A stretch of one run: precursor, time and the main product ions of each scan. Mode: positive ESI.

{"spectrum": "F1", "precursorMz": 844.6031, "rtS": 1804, "peaks": [[101.0626,32.0],[103.0318,50.9],[104.0453,25.4],[316.1239,100.0],[321.7471,29.6],[367.2539,24.9],[402.3419,25.4],[413.3770,27.8],[431.1797,30.2],[457.2835,26.0],[467.2145,31.4],[492.4199,33.7],[578.3645,30.2],[666.5907,27.8],[677.4595,26.6],[794.9774,32.5],[828.5970,34.9],[830.5035,26.6]]}

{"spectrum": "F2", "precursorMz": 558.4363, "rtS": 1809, "peaks": [[105.0717,17.4],[121.0642,30.0],[133.0886,15.2],[261.2231,37.1],[267.1560,33.8],[291.2292,37.5],[292.2372,15.4],[301.2511,19.9],[305.2468,56.8],[306.2465,15.7],[325.1995,36.0],[345.2780,18.8],[349.2743,77.4],[350.2786,16.9],[407.3162,16.7],[465.3553,16.9],[541.4070,100.0],[542.4073,26.7]]}

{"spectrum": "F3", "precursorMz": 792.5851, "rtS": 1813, "peaks": [[117.0708,3.9],[119.0738,3.6],[121.0603,5.6],[133.0846,2.9],[261.2232,5.8],[291.2283,6.1],[305.2468,9.6],[347.2662,3.0],[399.2336,5.2],[525.3754,11.4],[526.3865,8.6],[583.4163,12.3],[584.4176,7.6],[585.4219,4.2],[775.5530,4.8],[776.5546,6.0],[777.6001,3.0],[792.5793,100.0]]}

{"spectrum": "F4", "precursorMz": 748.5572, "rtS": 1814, "peaks": [[91.0488,7.5],[119.0845,4.6],[121.0660,11.3],[163.0774,14.1],[261.2161,6.4],[291.2310,8.9],[305.2436,4.5],[335.2568,5.4],[355.2096,4.0],[399.2356,5.6],[481.3475,7.0],[539.3928,14.6],[540.3906,5.7],[615.4167,9.2],[731.5189,10.5],[732.5333,6.1],[746.5261,9.0],[748.5497,100.0]]}

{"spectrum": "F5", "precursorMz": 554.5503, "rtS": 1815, "peaks": [[270.2825,6.5],[281.0512,7.0],[283.0315,6.7],[285.0097,10.6],[291.2290,4.8],[297.0813,5.3],[299.0623,15.9],[300.0618,4.7],[311.2910,5.0],[349.2696,6.0],[355.0704,56.6],[356.0692,19.9],[357.0659,11.0],[371.1021,37.8],[372.1019,10.0],[373.0898,10.8],[541.4115,5.4],[554.5463,100.0]]}

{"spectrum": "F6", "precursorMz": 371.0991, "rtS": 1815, "peaks": [[95.0810,19.8],[101.0625,20.6],[106.0827,51.4],[283.2991,18.6],[295.0575,17.4],[311.2953,55.7],[315.1916,20.6],[319.2251,20.6],[324.3294,23.7],[338.2940,28.1],[339.2341,23.3],[343.0745,17.8],[354.3273,29.6],[355.0786,22.5],[355.3532,21.3],[368.4254,35.2],[369.3045,100.0],[369.4055,77.1]]}

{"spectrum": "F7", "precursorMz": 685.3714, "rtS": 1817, "peaks": [[121.0605,1.4],[133.0939,0.9],[291.2331,0.7],[305.2383,0.9],[311.1946,1.0],[331.2454,0.7],[337.2034,1.2],[355.2078,2.8],[411.2700,1.6],[413.2533,0.8],[427.2825,0.7],[481.3413,3.1],[539.4149,1.1],[615.4332,0.8],[671.4873,0.8],[673.4884,1.8],[683.4367,1.4],[685.3687,100.0]]}

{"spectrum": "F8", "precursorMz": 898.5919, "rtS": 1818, "peaks": [[117.0618,60.0],[123.0451,38.2],[163.1350,40.9],[261.2015,33.6],[262.2311,30.0],[271.0763,45.5],[306.7226,58.2],[364.1506,52.7],[392.3497,44.6],[419.2625,40.9],[423.3001,38.2],[429.3316,30.9],[501.3401,100.0],[504.3596,32.7],[587.3984,34.5],[647.5128,36.4],[705.3954,37.3],[734.4491,30.0]]}

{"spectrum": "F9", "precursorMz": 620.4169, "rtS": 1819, "peaks": [[91.0498,13.8],[92.0536,1.7],[117.0670,3.8],[119.0809,2.5],[121.0644,4.8],[147.0834,1.1],[163.0766,27.9],[164.0777,3.2],[291.2308,7.6],[292.2333,2.7],[295.1576,2.8],[335.2551,3.3],[477.2451,6.2],[478.2505,1.7],[485.3455,1.7],[603.3951,2.1],[604.3903,1.3],[620.4140,100.0]]}

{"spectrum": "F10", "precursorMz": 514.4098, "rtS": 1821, "peaks": [[91.0503,2.3],[101.0570,3.2],[105.0724,3.5],[119.0855,2.6],[121.0635,3.3],[275.2322,3.6],[281.1749,6.4],[305.2466,100.0],[306.2480,13.5],[307.2549,2.7],[363.2895,5.1],[364.2901,2.4],[371.2424,3.0],[441.3159,3.1],[497.3805,12.0],[498.3772,4.7]]}

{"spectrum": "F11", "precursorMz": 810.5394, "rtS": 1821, "peaks": [[91.0484,6.5],[111.0445,3.6],[116.0499,4.2],[117.0852,6.3],[119.0838,7.7],[163.0918,4.0],[261.2194,7.8],[266.0326,3.4],[270.7502,3.5],[289.2475,3.6],[328.7329,4.1],[389.2652,3.6],[409.3245,8.8],[429.2395,3.3],[505.4073,3.9],[689.7335,4.2],[794.5081,4.0],[810.5386,100.0]]}

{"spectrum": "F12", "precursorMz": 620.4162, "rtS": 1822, "peaks": [[91.0505,24.3],[92.0515,2.7],[117.0693,4.1],[119.0816,3.2],[121.0640,7.0],[133.0858,1.6],[147.0781,2.2],[163.0761,48.3],[164.0816,4.6],[291.2294,7.8],[295.1540,3.6],[335.2564,2.4],[359.2047,1.7],[477.2469,5.6],[478.2459,2.0],[485.3475,1.8],[603.3838,2.8],[620.4128,100.0]]}

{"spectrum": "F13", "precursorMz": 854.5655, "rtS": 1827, "peaks": [[83.0791,20.9],[91.0522,43.4],[117.0673,45.0],[119.0873,18.6],[163.0737,38.0],[261.2147,52.0],[262.2277,16.7],[265.1794,20.5],[268.2483,17.8],[295.2562,17.4],[305.2371,25.2],[306.2460,22.5],[323.2135,21.7],[325.2213,23.6],[383.3208,19.0],[395.1639,20.5],[423.3141,18.2],[854.5635,100.0]]}

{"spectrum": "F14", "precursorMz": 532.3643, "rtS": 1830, "peaks": [[91.0489,100.0],[92.0503,11.1],[105.0776,7.6],[117.0697,8.9],[121.0589,9.5],[133.0804,6.7],[163.0788,59.0],[271.1475,19.3],[291.2354,27.3],[292.2253,11.4],[293.2355,7.8],[295.1607,12.2],[335.2513,9.4],[389.1913,42.4],[390.1974,7.0],[515.3280,15.2],[530.3981,9.7],[532.3595,49.0]]}

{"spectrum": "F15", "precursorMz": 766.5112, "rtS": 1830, "peaks": [[91.0499,4.3],[117.0662,2.4],[121.0747,1.2],[123.1075,1.1],[163.0887,1.6],[261.2258,4.4],[262.2515,1.4],[305.2349,1.6],[306.2546,1.7],[349.2682,1.8],[352.9151,1.2],[471.3547,2.0],[749.4869,3.7],[750.4928,1.3],[752.5670,1.3],[763.5523,1.1],[764.5156,4.8],[766.5076,100.0]]}

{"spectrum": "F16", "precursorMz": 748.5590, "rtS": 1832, "peaks": [[121.0647,4.4],[131.0654,2.3],[261.2206,3.6],[269.1729,3.5],[291.2265,4.1],[305.2479,5.0],[331.2582,2.1],[335.2565,4.5],[337.1954,3.3],[355.2110,9.9],[399.2373,2.1],[481.3489,18.5],[482.3554,5.1],[539.3923,15.5],[540.3943,5.0],[731.5241,16.8],[732.5284,6.8],[748.5547,100.0]]}

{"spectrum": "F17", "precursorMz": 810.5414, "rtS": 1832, "peaks": [[91.0495,5.2],[92.0530,4.6],[111.0783,1.8],[117.0689,7.2],[119.0871,2.7],[121.0648,6.0],[163.0772,12.0],[164.0702,2.1],[261.2166,3.9],[305.2517,4.2],[328.7468,1.8],[349.2570,1.8],[368.2558,2.0],[409.3220,3.4],[465.3369,2.0],[794.5967,2.3],[795.4987,2.5],[810.5334,100.0]]}

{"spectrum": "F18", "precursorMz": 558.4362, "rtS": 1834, "peaks": [[91.0486,3.9],[101.0573,6.4],[105.0665,6.3],[119.0702,3.8],[121.0640,12.4],[133.0857,5.0],[261.2219,5.2],[267.1594,4.2],[281.1725,15.1],[291.2302,100.0],[292.2330,19.9],[305.2468,10.1],[325.2015,4.1],[349.2722,20.3],[350.2724,5.2],[541.4068,25.9],[542.4104,9.3],[558.4346,3.9]]}

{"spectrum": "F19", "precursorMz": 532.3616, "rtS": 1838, "peaks": [[91.0500,100.0],[92.0524,7.4],[105.0662,3.7],[107.0773,5.8],[117.0688,5.5],[119.0838,3.8],[121.0676,14.2],[163.0760,84.4],[164.0769,8.0],[271.1523,15.2],[291.2313,32.6],[292.2332,6.8],[295.1526,5.5],[389.1936,29.7],[390.2011,5.6],[397.2927,8.8],[515.3481,6.1],[532.3618,43.1]]}

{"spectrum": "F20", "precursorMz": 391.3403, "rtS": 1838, "peaks": [[96.0798,47.2],[101.0573,41.5],[121.0988,52.8],[133.0795,97.2],[134.0845,40.6],[149.0307,40.6],[260.0461,42.5],[263.2337,30.2],[272.3205,34.0],[296.2426,40.6],[306.2205,42.5],[313.0682,39.6],[313.2439,35.8],[329.2073,50.9],[348.3263,31.1],[371.3410,34.9],[389.2560,100.0],[391.3456,66.0]]}

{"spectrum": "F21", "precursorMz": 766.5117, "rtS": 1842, "peaks": [[91.0493,4.4],[117.0699,1.7],[119.0808,1.5],[121.0630,2.5],[163.0772,4.6],[261.2218,3.6],[262.2290,2.1],[305.2463,1.2],[306.2500,1.0],[349.2750,1.6],[369.2947,1.8],[383.2091,1.0],[409.3333,1.0],[749.4659,2.1],[750.4874,1.1],[752.5942,1.3],[764.5071,1.0],[766.5060,100.0]]}

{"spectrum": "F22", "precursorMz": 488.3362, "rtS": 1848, "peaks": [[91.0501,100.0],[92.0512,9.5],[103.0508,2.8],[105.0724,6.3],[117.0695,5.0],[119.0847,5.3],[121.0609,13.7],[163.0751,63.0],[164.0757,6.2],[250.0560,7.6],[291.2350,8.9],[306.1271,7.9],[345.1674,23.6],[346.1707,3.0],[362.1866,21.7],[418.2509,54.8],[474.3124,61.2],[488.3398,6.7]]}

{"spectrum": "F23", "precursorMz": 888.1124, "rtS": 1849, "peaks": [[262.0659,27.7],[275.1162,28.9],[275.2313,29.5],[283.2572,51.5],[284.2948,26.0],[333.2305,30.6],[342.7838,29.5],[343.7910,27.2],[355.3297,26.6],[362.1752,58.9],[364.0693,28.9],[367.2965,27.7],[377.1893,37.6],[418.1468,100.0],[483.2865,35.3],[493.2822,76.3],[533.3531,26.0],[882.0796,34.1]]}

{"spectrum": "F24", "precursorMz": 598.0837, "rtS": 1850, "peaks": [[107.0482,29.9],[117.0887,50.6],[121.0667,46.1],[133.0858,100.0],[265.1630,32.2],[267.1568,38.6],[291.2264,33.3],[309.1890,63.3],[311.1833,67.1],[313.3047,68.0],[325.1996,35.4],[327.1907,27.3],[335.2567,81.9],[357.3320,87.1],[415.2476,36.3],[459.2807,28.3],[585.4358,92.4],[596.3792,37.7]]}

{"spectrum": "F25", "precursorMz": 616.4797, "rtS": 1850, "peaks": [[91.0519,15.1],[101.0629,11.2],[121.0635,18.4],[261.2206,15.9],[267.1591,18.8],[291.2284,31.3],[301.2473,11.4],[305.2445,30.7],[311.1826,15.0],[325.1993,54.5],[349.2696,28.7],[407.3120,14.7],[465.3514,25.3],[477.2411,13.3],[599.4415,100.0],[600.4481,36.1],[614.4520,12.1],[616.4728,83.3]]}

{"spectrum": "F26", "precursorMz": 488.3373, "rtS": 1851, "peaks": [[91.0500,100.0],[92.0534,13.1],[93.0668,3.0],[105.0656,4.4],[117.0675,2.8],[119.0793,4.4],[121.0642,20.9],[163.0764,88.0],[164.0763,11.9],[165.0821,2.3],[250.0592,2.5],[291.2314,10.5],[345.1678,18.2],[346.1701,4.7],[362.1858,5.2],[418.2498,17.5],[474.3099,16.3],[488.3394,3.0]]}

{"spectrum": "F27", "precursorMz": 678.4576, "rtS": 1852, "peaks": [[91.0508,5.8],[117.0828,1.2],[121.0641,2.7],[163.0743,8.5],[261.2160,0.9],[291.2262,1.0],[295.1537,2.4],[305.2417,3.0],[306.2451,1.4],[335.1607,1.3],[339.1776,1.0],[349.2704,1.3],[350.2656,1.3],[521.2786,2.4],[522.2722,1.2],[661.4352,2.7],[676.5356,1.4],[678.4554,100.0]]}

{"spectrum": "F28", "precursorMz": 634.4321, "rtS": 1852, "peaks": [[91.0495,6.9],[109.1002,2.1],[121.0593,3.3],[133.0894,3.7],[163.0702,12.1],[164.0789,1.9],[283.2616,4.5],[291.2334,2.6],[305.2391,7.1],[309.2760,3.6],[353.2171,1.8],[463.3594,1.9],[469.3378,2.4],[477.2507,5.9],[617.4159,6.9],[631.4636,3.3],[632.4406,5.8],[634.4315,100.0]]}

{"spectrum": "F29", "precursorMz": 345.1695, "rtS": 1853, "peaks": [[97.0959,2.8],[98.0937,16.1],[105.0592,11.4],[109.0586,12.6],[115.0179,4.4],[116.0517,100.0],[117.0219,8.2],[137.0978,11.4],[137.9704,10.1],[141.0755,12.6],[288.0144,2.2],[291.2261,17.0],[307.2944,10.7],[311.2974,12.3],[327.2038,24.9],[328.2098,11.0],[329.2024,12.9],[342.2915,9.1]]}

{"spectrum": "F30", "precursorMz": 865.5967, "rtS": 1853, "peaks": [[113.0535,46.1],[117.0876,51.5],[125.0919,33.9],[133.0765,100.0],[265.1687,38.2],[270.0215,32.1],[296.1822,63.6],[306.8150,33.3],[313.2943,47.3],[333.1975,35.2],[357.3345,38.2],[364.8225,59.4],[377.2131,37.0],[395.9462,33.3],[402.3802,33.9],[549.5221,32.1],[782.1849,37.6],[859.5454,35.2]]}

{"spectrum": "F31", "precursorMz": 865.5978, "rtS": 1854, "peaks": [[133.0791,100.0],[283.1876,31.2],[299.7134,31.2],[313.3058,30.7],[314.3029,33.9],[315.3108,38.5],[327.1811,29.2],[333.1689,37.0],[342.7806,43.8],[357.3137,42.2],[372.2190,28.1],[377.2281,27.6],[399.2620,35.4],[421.2475,36.5],[493.3094,28.6],[520.3254,30.2],[701.3825,34.4],[858.0659,40.1]]}

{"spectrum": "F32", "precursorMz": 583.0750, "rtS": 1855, "peaks": [[89.0545,3.5],[111.1176,3.4],[117.0901,8.3],[133.0845,16.8],[135.0893,3.5],[177.1147,5.0],[265.1643,5.2],[283.1814,5.6],[309.1875,7.7],[313.3051,12.0],[314.3107,5.1],[333.1983,3.5],[353.2204,9.1],[357.3353,5.0],[371.2224,6.0],[397.2518,4.1],[503.3056,3.3],[581.3439,100.0]]}

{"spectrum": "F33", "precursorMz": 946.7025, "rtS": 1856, "peaks": [[115.0714,100.0],[121.1001,43.3],[161.0726,46.7],[283.2525,48.9],[300.7289,71.1],[309.1776,54.4],[346.1602,41.1],[359.3158,53.3],[371.1634,46.7],[401.2166,62.2],[471.3407,60.0],[479.2747,76.7],[493.3214,43.3],[501.2344,51.1],[538.7867,46.7],[583.4124,44.4],[646.3704,43.3],[946.7115,42.2]]}

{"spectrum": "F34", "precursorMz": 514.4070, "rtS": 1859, "peaks": [[91.0489,4.5],[105.0674,6.7],[107.0507,7.9],[119.0603,2.6],[121.0637,5.0],[135.0832,3.0],[261.2193,4.3],[281.1771,4.0],[301.2546,2.9],[305.2454,100.0],[306.2479,22.3],[315.1786,4.6],[357.2235,3.5],[363.2863,5.3],[371.2420,20.6],[372.2454,3.3],[497.3827,12.7],[498.3796,3.1]]}

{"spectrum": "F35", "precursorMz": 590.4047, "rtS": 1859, "peaks": [[91.0507,38.2],[92.0538,4.9],[107.0857,4.1],[119.0563,4.1],[163.0773,22.3],[261.2243,5.9],[291.2345,5.6],[305.2430,13.3],[315.1672,4.1],[349.2624,5.6],[373.2737,4.3],[433.2210,26.2],[434.2341,5.1],[447.2457,4.1],[455.3325,4.5],[573.3862,10.4],[574.3867,8.7],[590.4088,100.0]]}

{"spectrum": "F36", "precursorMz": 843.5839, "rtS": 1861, "peaks": [[113.0616,23.7],[117.0927,43.9],[133.0839,100.0],[282.2652,22.6],[295.6814,32.2],[309.1991,39.4],[333.1852,24.2],[357.3345,40.3],[358.3479,33.3],[364.2842,22.8],[377.2117,23.3],[386.3054,24.2],[835.0622,49.2],[835.5531,42.1],[836.0673,78.3],[836.5996,24.6],[837.5384,31.8],[843.5872,87.9]]}

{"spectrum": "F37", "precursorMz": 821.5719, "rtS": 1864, "peaks": [[117.0932,20.0],[133.0830,41.8],[177.1112,10.7],[265.1588,9.1],[313.3330,10.4],[341.7694,17.2],[357.3332,12.6],[358.3391,19.2],[363.7841,13.9],[364.2777,14.4],[386.2973,18.2],[401.3529,10.0],[503.3201,9.7],[813.0627,30.3],[813.5513,100.0],[814.0524,20.2],[814.5895,9.6],[821.5659,98.1]]}

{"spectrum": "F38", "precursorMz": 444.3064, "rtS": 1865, "peaks": [[90.9869,3.6],[91.0497,100.0],[92.0515,23.8],[95.0793,5.3],[117.0697,4.5],[121.0620,10.3],[131.0747,3.4],[163.0728,25.0],[285.2310,9.0],[291.2212,20.5],[292.2200,4.6],[301.1418,56.2],[302.1545,4.8],[313.2229,3.0],[393.3253,4.8],[401.2672,3.4],[427.2693,3.4],[442.3259,8.5]]}

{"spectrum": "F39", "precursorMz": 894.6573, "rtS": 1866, "peaks": [[121.0531,94.1],[133.0824,88.2],[149.0852,82.4],[247.2008,78.4],[300.1875,100.0],[320.2362,82.4],[327.1610,76.5],[357.7602,82.4],[358.7812,86.3],[372.1266,82.4],[405.2291,86.3],[415.2880,86.3],[426.2659,78.4],[463.2984,78.4],[512.3610,84.3],[535.5280,82.4],[603.3759,88.2],[732.1223,82.4]]}

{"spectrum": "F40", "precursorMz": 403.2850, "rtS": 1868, "peaks": [[91.0475,21.0],[95.0828,31.4],[99.0373,14.6],[105.0643,16.0],[109.0968,25.2],[113.0942,33.9],[263.2361,22.1],[268.2643,19.6],[277.2072,40.3],[281.2324,17.4],[282.2412,24.6],[295.2273,21.0],[296.2259,42.6],[299.2547,66.4],[366.2978,20.7],[385.2192,27.4],[401.2960,100.0],[403.2860,80.1]]}

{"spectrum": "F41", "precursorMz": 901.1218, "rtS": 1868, "peaks": [[105.0801,70.3],[312.1790,54.1],[336.2834,64.8],[340.8185,59.5],[362.2523,47.3],[393.2279,50.0],[397.3836,50.0],[398.1143,52.7],[421.2147,45.9],[426.1384,63.5],[443.2970,100.0],[490.4082,58.1],[491.2982,48.7],[520.1738,50.0],[529.3187,52.7],[548.8951,66.2],[822.0628,89.2],[822.5405,59.5]]}

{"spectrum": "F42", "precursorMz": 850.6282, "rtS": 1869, "peaks": [[117.0919,26.5],[133.0869,25.1],[305.2512,32.0],[315.2310,24.1],[325.2187,30.6],[342.7625,19.2],[439.3487,18.6],[467.3241,19.2],[498.3391,22.7],[525.3725,56.0],[525.4913,19.9],[526.3804,31.3],[584.4168,28.9],[822.2875,18.2],[833.5553,23.4],[834.5928,69.1],[835.6046,29.9],[850.6327,100.0]]}

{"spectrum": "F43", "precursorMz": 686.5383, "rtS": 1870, "peaks": [[257.2374,1.5],[292.7212,3.2],[301.2653,4.1],[337.2331,1.6],[353.2328,2.6],[357.1418,3.2],[411.2684,1.9],[441.3100,2.1],[503.2944,1.6],[523.4642,1.9],[549.4800,4.6],[651.4249,1.6],[667.5211,1.6],[669.5182,2.5],[683.4169,6.7],[683.5656,1.6],[684.4335,9.3],[686.5369,100.0]]}

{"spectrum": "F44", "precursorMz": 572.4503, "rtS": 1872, "peaks": [[91.0500,6.0],[95.0861,4.6],[105.0645,7.1],[107.0833,6.6],[119.0816,5.0],[121.0633,11.4],[281.1718,16.1],[305.2436,100.0],[306.2510,21.0],[307.2460,4.8],[347.2898,4.3],[363.2864,11.1],[371.2219,5.2],[485.3588,6.9],[539.3820,4.8],[555.4289,39.3],[556.4191,17.5],[570.4421,4.8]]}

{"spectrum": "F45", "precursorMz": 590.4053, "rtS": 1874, "peaks": [[91.0496,34.8],[92.0504,5.8],[105.0686,4.9],[121.0677,12.6],[133.0882,7.8],[163.0770,23.8],[287.2309,4.5],[291.2290,19.2],[292.2284,7.2],[305.2465,7.4],[309.1883,5.9],[311.1862,15.6],[315.1813,6.8],[349.2725,7.9],[433.2244,13.1],[573.3806,5.6],[588.4150,6.3],[590.4015,100.0]]}

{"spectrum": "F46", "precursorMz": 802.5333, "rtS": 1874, "peaks": [[105.0720,30.3],[115.0714,41.4],[289.1887,38.7],[291.7351,30.3],[292.7172,73.6],[314.7298,53.3],[322.2287,36.8],[322.7354,35.3],[333.1908,41.8],[355.2408,26.4],[375.2021,28.0],[393.3044,28.7],[399.2671,30.3],[453.3385,29.9],[481.3663,28.0],[539.3867,100.0],[789.5511,80.5],[794.5107,28.3]]}

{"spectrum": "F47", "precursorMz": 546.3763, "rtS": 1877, "peaks": [[91.0503,98.7],[93.0650,8.8],[119.0876,10.7],[121.0602,18.2],[133.0867,14.5],[163.0749,48.7],[271.1534,19.0],[291.2239,15.6],[295.1455,8.4],[298.3430,10.5],[305.2426,38.0],[306.2507,16.9],[389.1954,49.6],[390.1927,8.8],[411.2971,9.4],[529.3720,15.2],[544.3867,7.6],[546.3787,100.0]]}

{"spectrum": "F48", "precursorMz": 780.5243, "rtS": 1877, "peaks": [[117.0864,5.7],[133.0828,11.1],[276.1588,6.3],[287.1507,5.2],[300.2261,6.6],[309.2789,42.2],[313.3020,6.9],[322.2399,7.9],[333.1812,8.0],[377.2077,8.2],[421.2453,7.4],[471.3181,5.0],[551.2920,4.9],[767.5452,8.5],[771.4968,5.0],[771.9874,5.5],[772.4967,8.5],[780.5204,100.0]]}

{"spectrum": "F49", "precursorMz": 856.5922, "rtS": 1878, "peaks": [[97.1041,40.4],[109.1004,72.1],[123.1136,44.7],[310.1858,51.6],[311.2012,45.3],[317.7118,49.7],[339.3220,58.4],[340.3271,62.1],[349.1782,93.2],[353.2057,81.3],[381.3435,47.2],[393.1951,100.0],[409.3743,43.5],[423.3369,49.7],[443.2743,41.0],[778.5607,62.7],[791.0041,46.0],[849.0602,95.0]]}

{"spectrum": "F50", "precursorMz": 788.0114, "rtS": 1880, "peaks": [[94.0213,17.5],[133.0802,17.5],[293.2272,15.1],[317.0446,21.0],[333.1960,18.6],[352.2331,17.5],[355.3138,15.8],[357.3297,21.3],[358.3391,18.2],[381.3507,25.4],[411.4582,15.5],[485.2959,18.9],[499.2917,19.2],[517.3135,16.5],[523.4622,23.4],[771.5833,24.1],[772.4992,16.5],[788.0011,100.0]]}

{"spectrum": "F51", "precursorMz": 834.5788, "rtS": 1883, "peaks": [[115.0727,16.8],[133.0844,49.6],[177.1110,16.5],[283.1740,15.8],[309.1883,19.1],[339.3158,33.8],[371.2268,16.0],[383.3463,35.1],[551.3052,19.9],[701.4589,19.2],[755.5402,26.1],[789.4395,17.2],[819.0675,14.8],[826.5704,52.6],[827.0580,42.0],[827.5621,28.7],[828.5397,24.2],[834.5735,100.0]]}

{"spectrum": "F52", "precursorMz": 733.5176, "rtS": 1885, "peaks": [[117.0899,8.9],[133.0866,19.0],[265.1628,10.4],[295.6883,5.8],[309.1974,5.9],[313.3084,18.8],[314.3132,6.5],[319.7606,10.5],[341.7754,7.9],[353.2187,6.5],[357.3352,20.3],[363.7842,11.3],[397.2391,7.0],[612.8777,7.1],[725.0045,31.2],[725.4996,34.1],[725.9918,14.1],[733.5154,100.0]]}

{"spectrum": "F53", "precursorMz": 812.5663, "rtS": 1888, "peaks": [[95.0856,9.0],[109.1003,26.7],[111.1108,15.2],[117.0871,11.4],[133.0867,43.5],[317.6927,8.9],[339.3227,18.3],[340.3295,10.4],[353.2247,8.9],[355.2836,8.5],[376.7991,11.7],[383.3488,13.1],[804.0500,9.9],[804.5448,65.8],[805.0576,22.0],[805.5709,15.6],[806.5236,16.5],[812.5604,100.0]]}

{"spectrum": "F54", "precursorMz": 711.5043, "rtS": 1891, "peaks": [[117.0893,12.7],[133.0854,51.3],[265.1661,8.8],[295.6881,12.8],[309.1851,10.5],[313.3062,30.7],[314.3124,10.7],[341.7730,17.8],[342.2768,11.5],[357.3355,20.5],[363.7877,12.4],[397.2418,8.6],[590.8625,13.4],[702.9854,42.0],[703.4863,38.9],[703.9894,14.7],[709.4805,13.0],[711.4985,100.0]]}

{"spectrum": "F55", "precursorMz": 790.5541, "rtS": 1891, "peaks": [[95.0797,10.5],[109.0965,7.2],[117.0906,7.0],[133.0871,20.1],[265.1631,11.2],[295.6978,5.5],[309.1833,6.7],[339.3386,8.0],[340.3253,6.2],[377.2955,9.1],[383.3496,8.2],[384.3551,6.5],[397.2452,6.1],[657.4065,8.6],[782.0313,27.1],[782.5446,18.2],[783.0463,8.9],[790.5484,100.0]]}

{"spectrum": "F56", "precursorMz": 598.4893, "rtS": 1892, "peaks": [[91.0509,1.1],[97.0928,1.0],[107.0727,1.0],[117.0915,1.1],[257.2433,1.4],[265.1613,1.0],[301.2718,10.2],[323.2006,1.7],[345.2942,1.1],[411.3595,21.8],[412.3719,6.0],[451.3577,2.6],[452.3719,1.1],[491.3917,2.4],[581.4500,1.2],[595.3600,1.4],[596.3629,5.8],[598.4861,100.0]]}

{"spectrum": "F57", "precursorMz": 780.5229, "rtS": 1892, "peaks": [[91.0494,1.9],[117.0682,2.0],[121.0624,4.1],[270.7014,4.7],[273.2158,1.9],[281.1866,1.5],[300.2027,1.5],[309.2699,3.3],[310.2743,1.5],[335.2532,2.0],[343.7495,1.5],[361.2200,2.0],[365.8539,1.7],[425.2916,1.6],[569.4005,1.8],[745.4597,1.7],[767.5506,2.1],[780.5228,100.0]]}

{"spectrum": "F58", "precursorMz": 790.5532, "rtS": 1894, "peaks": [[109.0987,7.2],[111.1135,7.0],[117.0890,8.4],[133.0855,22.1],[277.2884,4.7],[295.2967,4.9],[309.1894,11.5],[339.3182,12.6],[353.2163,4.9],[354.7794,6.8],[383.3491,12.5],[384.3568,5.1],[782.0377,26.8],[782.5364,23.4],[783.0323,16.3],[783.5378,5.9],[784.5152,5.6],[790.5493,100.0]]}

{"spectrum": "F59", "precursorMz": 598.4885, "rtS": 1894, "peaks": [[111.1113,1.0],[117.0855,1.5],[133.0904,1.3],[257.2470,1.2],[265.1643,2.1],[301.2702,11.2],[302.2738,2.4],[323.2084,2.0],[345.3041,1.7],[411.3597,9.7],[412.3715,2.2],[433.3458,1.0],[451.3641,2.1],[491.3990,2.8],[581.4467,1.6],[595.3625,1.1],[596.3706,1.6],[598.4863,100.0]]}

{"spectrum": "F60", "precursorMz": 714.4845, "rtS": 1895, "peaks": [[117.0901,35.6],[133.0844,87.8],[177.1111,11.5],[265.1621,16.3],[309.1939,12.8],[313.3097,35.0],[342.2757,13.7],[353.2154,11.3],[357.3328,25.8],[591.3679,12.7],[702.9828,21.1],[703.4884,55.0],[703.9885,28.6],[705.4587,14.6],[711.5021,49.6],[712.0029,100.0],[712.5031,49.5],[714.4834,38.1]]}

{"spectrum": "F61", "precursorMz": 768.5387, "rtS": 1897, "peaks": [[95.0800,5.6],[97.0951,5.4],[109.1044,4.8],[111.1137,6.4],[117.0866,7.9],[123.1120,5.4],[133.0844,21.2],[295.6828,7.6],[309.1921,5.3],[339.3241,11.7],[353.2135,4.7],[376.7909,5.3],[383.3477,8.5],[760.0220,28.7],[760.5180,21.7],[761.0342,12.3],[766.5212,6.1],[768.5347,100.0]]}

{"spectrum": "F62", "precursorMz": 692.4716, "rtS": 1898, "peaks": [[117.0893,25.5],[133.0846,100.0],[265.1619,10.7],[309.1957,9.5],[313.3098,32.9],[314.3096,13.6],[353.2149,9.6],[357.3343,21.3],[358.3385,12.7],[680.9785,11.7],[681.4799,35.4],[681.9775,13.8],[682.4828,11.7],[683.4529,11.5],[689.4892,25.5],[689.9892,66.9],[690.4925,32.0],[692.4692,69.4]]}

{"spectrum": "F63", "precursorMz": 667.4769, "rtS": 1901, "peaks": [[117.0907,36.1],[133.0853,100.0],[177.1127,15.1],[265.1636,34.2],[309.1879,26.0],[311.2877,15.0],[313.3094,66.7],[314.3075,19.0],[342.2702,13.0],[353.2137,19.3],[357.3342,65.9],[397.2386,28.9],[546.8329,15.9],[658.9649,47.9],[659.4636,52.7],[659.9758,13.4],[665.4547,26.4],[667.4781,58.8]]}

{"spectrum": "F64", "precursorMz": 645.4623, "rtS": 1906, "peaks": [[117.0871,38.4],[133.0837,84.9],[265.1616,45.6],[283.1678,19.5],[309.1894,36.7],[311.2254,16.9],[313.3072,100.0],[314.3146,16.0],[341.7715,29.3],[353.2148,20.0],[357.3314,61.5],[397.2411,30.2],[441.2702,22.0],[516.3101,17.3],[524.8257,24.6],[636.9478,33.8],[637.4417,31.1],[645.4678,29.5]]}

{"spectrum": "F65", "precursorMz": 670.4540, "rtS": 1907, "peaks": [[89.0536,10.4],[117.0895,27.3],[133.0842,100.0],[134.0885,13.8],[265.1640,18.1],[295.6875,12.6],[309.1858,18.8],[313.3082,48.0],[314.3153,13.1],[353.2143,18.5],[357.3293,37.2],[358.3327,15.8],[377.2151,11.9],[421.2384,10.3],[658.9598,16.8],[659.4645,34.8],[667.4680,18.3],[667.9761,40.7]]}

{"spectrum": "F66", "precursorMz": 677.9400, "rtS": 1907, "peaks": [[115.1002,17.4],[262.1288,21.2],[291.2238,25.2],[297.2753,16.2],[309.1863,21.6],[314.3101,19.1],[328.7556,17.4],[350.2709,20.3],[352.2279,17.5],[353.2255,25.0],[379.3303,18.7],[589.4087,18.5],[658.4910,17.5],[659.4956,28.9],[661.4551,24.1],[662.4468,19.0],[675.5092,100.0],[677.9310,40.7]]}

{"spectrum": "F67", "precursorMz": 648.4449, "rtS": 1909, "peaks": [[117.0893,20.1],[133.0842,100.0],[177.1106,14.0],[265.1651,13.7],[291.2289,15.9],[309.1894,10.4],[311.1883,18.5],[313.3093,28.5],[314.3133,10.1],[353.2162,8.5],[357.3362,24.2],[358.3377,8.8],[397.2428,8.6],[525.3184,8.9],[637.4500,21.9],[645.4620,12.0],[645.9634,18.3],[648.4451,82.0]]}

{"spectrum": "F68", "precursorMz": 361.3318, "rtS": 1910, "peaks": [[89.0566,37.2],[91.0559,55.8],[103.0838,47.7],[105.0539,100.0],[106.0660,55.8],[108.0762,39.5],[143.0772,39.5],[173.1237,51.2],[262.8114,31.4],[287.2806,44.2],[291.2494,38.4],[304.2041,52.3],[314.2795,40.7],[315.2999,40.7],[320.2023,34.9],[344.3439,37.2],[349.1846,46.5],[359.2359,39.5]]}

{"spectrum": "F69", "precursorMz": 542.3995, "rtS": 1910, "peaks": [[91.0492,80.6],[92.0568,18.5],[103.0368,100.0],[117.0830,13.6],[163.0711,9.5],[287.1747,9.7],[292.0563,14.7],[295.1759,19.7],[311.2186,10.1],[313.3069,17.7],[327.1966,42.2],[357.1846,17.4],[357.3387,15.6],[407.3331,14.7],[503.3260,9.9],[522.5123,9.2],[526.3868,10.4],[542.4009,41.5]]}

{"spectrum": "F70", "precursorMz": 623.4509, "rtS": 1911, "peaks": [[117.0891,28.6],[133.0837,100.0],[265.1625,30.0],[283.1722,17.7],[309.1883,45.2],[313.3069,85.6],[314.3154,19.3],[327.2026,17.2],[341.7730,16.2],[353.2181,30.1],[357.3350,56.8],[397.2444,18.0],[494.3008,15.9],[503.3114,18.4],[614.9402,20.1],[615.4388,20.6],[621.4190,40.9],[623.4441,20.9]]}

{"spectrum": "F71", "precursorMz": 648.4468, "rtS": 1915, "peaks": [[91.0513,5.4],[117.0866,3.5],[121.0626,7.3],[131.0825,2.7],[133.0819,6.8],[291.2302,21.9],[292.2302,4.8],[293.1733,5.5],[311.1844,23.2],[312.1941,3.8],[313.3063,4.7],[314.3031,3.0],[331.2605,9.1],[357.3306,3.3],[369.2286,2.9],[437.3253,9.7],[438.3232,5.1],[648.4432,100.0]]}

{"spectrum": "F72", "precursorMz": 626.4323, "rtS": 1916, "peaks": [[111.1141,10.6],[117.0891,31.9],[133.0854,100.0],[177.1115,16.0],[265.1611,23.9],[309.1927,17.7],[313.3093,35.8],[314.3125,16.1],[353.2155,12.9],[357.3362,28.0],[358.3390,14.8],[397.2410,14.6],[494.3036,10.5],[494.7999,9.3],[503.3148,11.7],[614.9348,10.8],[615.4391,14.3],[623.9429,11.8]]}

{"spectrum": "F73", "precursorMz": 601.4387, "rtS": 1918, "peaks": [[117.0893,32.8],[133.0843,100.0],[177.1096,13.8],[265.1656,18.3],[283.1761,11.8],[309.1913,27.7],[313.3081,58.2],[314.3096,15.6],[335.2523,11.5],[353.2182,19.2],[357.3334,31.5],[397.2423,19.9],[441.2813,12.7],[472.2880,13.0],[480.7953,9.7],[503.3012,10.0],[591.3596,17.3],[592.9127,10.7]]}

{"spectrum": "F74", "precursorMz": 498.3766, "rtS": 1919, "peaks": [[91.0502,100.0],[92.0529,21.9],[102.1246,16.7],[103.0468,11.8],[117.0700,20.8],[130.0401,5.2],[133.0818,5.1],[163.0786,50.0],[164.0828,13.4],[283.1702,15.3],[291.2332,8.0],[295.1475,6.0],[313.1650,8.7],[363.3116,39.4],[481.3653,5.6],[495.5389,7.3],[496.4014,6.4],[498.3824,18.6]]}

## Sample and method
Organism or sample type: Bacteria (unidentified marine isolate)
Acquired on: micrOTOF-Q II
Sample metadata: medium: A1 liquid medium; method: C18 reverse phase, ESI positive, micrOTOF-Q II; insecticidal activity class: C; extract: ethyl acetate; material: bacterial culture extract
Title: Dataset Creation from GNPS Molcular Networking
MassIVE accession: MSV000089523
